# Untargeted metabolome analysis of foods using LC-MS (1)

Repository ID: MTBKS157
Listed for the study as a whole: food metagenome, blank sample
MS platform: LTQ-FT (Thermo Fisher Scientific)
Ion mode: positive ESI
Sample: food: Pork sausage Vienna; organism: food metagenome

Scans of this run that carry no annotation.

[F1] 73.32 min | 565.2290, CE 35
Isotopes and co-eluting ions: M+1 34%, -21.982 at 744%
strong (>30%): 294.112
medium (5-30%): 295.160

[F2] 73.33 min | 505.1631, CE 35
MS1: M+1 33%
strong (>30%): 253.120
medium (5-30%): 173.030 271.821 297.249 356.251 359.286 379.305 387.394 389.314 392.329 417.436 435.973 446.702 462.540 472.998 475.191 486.544 490.243

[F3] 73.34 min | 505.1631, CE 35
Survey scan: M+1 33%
strong (>30%): 253.102 254.159
medium (5-30%): 322.226 419.422 445.334 460.440 474.383 487.453 488.162
weak (<5%): 184.005 293.733 320.047 340.308 393.364 405.320 433.307 473.783 476.189

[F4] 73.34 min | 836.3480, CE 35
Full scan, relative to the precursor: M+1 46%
strong (>30%): 584.300 817.848
medium (5-30%): 475.354 537.084 582.562 583.511 598.180 611.343 667.671 700.338 704.711 738.559 778.391 790.441 798.697 800.479 803.312 818.495

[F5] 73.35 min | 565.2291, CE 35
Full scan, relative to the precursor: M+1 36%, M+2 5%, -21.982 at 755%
strong (>30%): 294.144 295.117
weak (<5%): 334.834 548.258

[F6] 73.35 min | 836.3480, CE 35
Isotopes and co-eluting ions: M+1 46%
strong (>30%): 566.435 585.327 652.314 685.108 701.130 818.577
medium (5-30%): 548.225 564.907 592.521 614.651 622.986 633.181 646.559 678.503 737.476 777.384 807.291 833.710

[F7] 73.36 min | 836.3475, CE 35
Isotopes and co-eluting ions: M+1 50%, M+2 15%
strong (>30%): 583.629 752.371 768.061 810.280 817.564 818.353
medium (5-30%): 270.319 401.157 506.386 598.347 616.597 625.598 644.892 695.481 746.492 802.276 803.442 821.418

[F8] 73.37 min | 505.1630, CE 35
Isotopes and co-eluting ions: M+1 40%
strong (>30%): 253.065 254.120 487.895 488.560 496.255
medium (5-30%): 203.140 290.280 305.262 346.205 352.192 365.302 386.253 389.707 396.416 415.712 421.968 480.372 496.999

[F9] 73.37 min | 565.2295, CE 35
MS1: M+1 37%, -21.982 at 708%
strong (>30%): 294.114
medium (5-30%): 295.212

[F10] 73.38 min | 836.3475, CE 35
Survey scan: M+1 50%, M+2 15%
strong (>30%): 776.091 799.192 818.232
medium (5-30%): 531.042 566.360 692.368 696.593 720.612 737.353 764.765 786.997 819.251

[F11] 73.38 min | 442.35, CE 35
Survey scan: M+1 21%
strong (>30%): 145.006 221.025 239.099 245.271 263.229 383.199
medium (5-30%): 133.082 137.046 151.112 161.040 164.881 219.261 243.223 281.131 365.743 397.884 430.306 432.506

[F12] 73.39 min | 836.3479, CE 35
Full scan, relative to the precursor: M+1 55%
strong (>30%): 701.333 790.603 818.894
medium (5-30%): 381.755 419.289 495.086 553.225 566.270 567.491 585.533 691.572 738.510 749.715 775.763 794.445 801.000 808.011 829.155

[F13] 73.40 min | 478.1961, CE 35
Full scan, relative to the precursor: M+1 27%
strong (>30%): 450.311 460.292
medium (5-30%): 297.235 304.254 434.278 461.333
weak (<5%): 175.064 251.232 279.190 325.246 405.383 406.382 416.268 417.481 418.418 432.218 442.274 463.310

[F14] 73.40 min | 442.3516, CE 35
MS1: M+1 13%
strong (>30%): 221.091 239.156 245.147 383.243
medium (5-30%): 137.107 138.995 143.927 145.010 151.015 161.038 163.199 165.019 189.108 207.178 263.262 281.305 306.160 398.483

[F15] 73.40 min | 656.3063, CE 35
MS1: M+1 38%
strong (>30%): 313.252 530.073 619.872 637.983 647.076
medium (5-30%): 221.120 568.274 611.224

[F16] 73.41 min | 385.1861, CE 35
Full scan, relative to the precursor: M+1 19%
strong (>30%): 272.180 273.212
medium (5-30%): 367.893
weak (<5%): 114.027 115.137 118.123 328.346 351.237 368.680 371.413

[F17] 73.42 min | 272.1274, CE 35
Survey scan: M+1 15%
strong (>30%): 201.009
weak (<5%): 134.984 173.054 203.124

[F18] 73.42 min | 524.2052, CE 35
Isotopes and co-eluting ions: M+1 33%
strong (>30%): 272.222 398.296
medium (5-30%): 483.326 505.413
weak (<5%): 201.084 229.143 332.087 396.118 406.217 506.536 507.837

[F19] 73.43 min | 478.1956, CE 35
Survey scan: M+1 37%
strong (>30%): 297.180 460.270
medium (5-30%): 304.246 450.280 461.360
weak (<5%): 237.142 251.204 253.189 279.152 298.122 325.307 405.195 406.261 416.280 418.393 434.379 442.373 463.403

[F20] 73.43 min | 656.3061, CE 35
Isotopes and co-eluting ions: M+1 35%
strong (>30%): 529.487 569.302 613.553 620.736 638.144
medium (5-30%): 271.992 338.007 368.391 385.275 395.288 455.374 475.126 507.003 537.306 539.237 610.178 618.559 639.474

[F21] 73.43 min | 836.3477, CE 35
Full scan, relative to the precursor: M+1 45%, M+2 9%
strong (>30%): 345.041 417.784 504.947 531.053 581.098 584.714 639.449 646.364 697.678 701.998 774.932 792.632 802.374 819.553 820.188
medium (5-30%): 549.447 736.525 784.564

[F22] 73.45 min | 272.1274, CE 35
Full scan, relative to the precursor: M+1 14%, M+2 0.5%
strong (>30%): 201.091
medium (5-30%): 134.900
weak (<5%): 203.031

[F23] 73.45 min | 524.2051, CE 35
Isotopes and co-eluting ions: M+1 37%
strong (>30%): 272.132
medium (5-30%): 201.113 398.370 506.295
weak (<5%): 183.991 204.156 253.275 368.239 450.324 464.232 464.847 470.518 479.730 483.318 496.535 505.257 507.555 515.261

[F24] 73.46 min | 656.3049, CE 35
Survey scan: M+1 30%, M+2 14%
strong (>30%): 433.209 520.729 611.020 620.533 637.591 638.302
medium (5-30%): 254.025 346.667 432.511 451.480 462.259 504.044 519.393 523.365 535.379 571.234 610.065 630.820

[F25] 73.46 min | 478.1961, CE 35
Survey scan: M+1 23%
strong (>30%): 297.167 460.303
medium (5-30%): 304.267 450.260 461.261
weak (<5%): 251.202 253.253 279.178 298.229 325.265 405.316 406.387 416.368 418.338 434.277 442.314 451.334 463.288

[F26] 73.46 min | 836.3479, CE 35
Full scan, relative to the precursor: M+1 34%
strong (>30%): 322.067 334.065 339.313 454.892 482.319 620.136 666.029 697.632 702.606 742.704 768.684 779.568 800.543 802.245
medium (5-30%): 486.268 677.355 740.845 821.801

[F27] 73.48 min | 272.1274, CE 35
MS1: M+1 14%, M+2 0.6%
strong (>30%): 201.012
weak (<5%): 134.950 173.121 203.060

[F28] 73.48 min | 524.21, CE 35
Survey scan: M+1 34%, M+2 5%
strong (>30%): 272.068
medium (5-30%): 201.061
weak (<5%): 171.099 181.048 388.773 452.420 465.242 488.420 493.345 494.224 505.201 506.424

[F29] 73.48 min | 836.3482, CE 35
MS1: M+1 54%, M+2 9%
strong (>30%): 566.478 586.286 676.734 697.511 702.107 750.683 753.273 819.693 820.621
medium (5-30%): 324.044 418.795 501.273 527.227 567.449 605.099 675.556 679.206 782.077

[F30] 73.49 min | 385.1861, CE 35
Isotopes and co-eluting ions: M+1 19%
strong (>30%): 272.203 273.166
medium (5-30%): 371.129
weak (<5%): 288.128 299.355 327.368 341.806 353.113 359.367 368.035 377.787
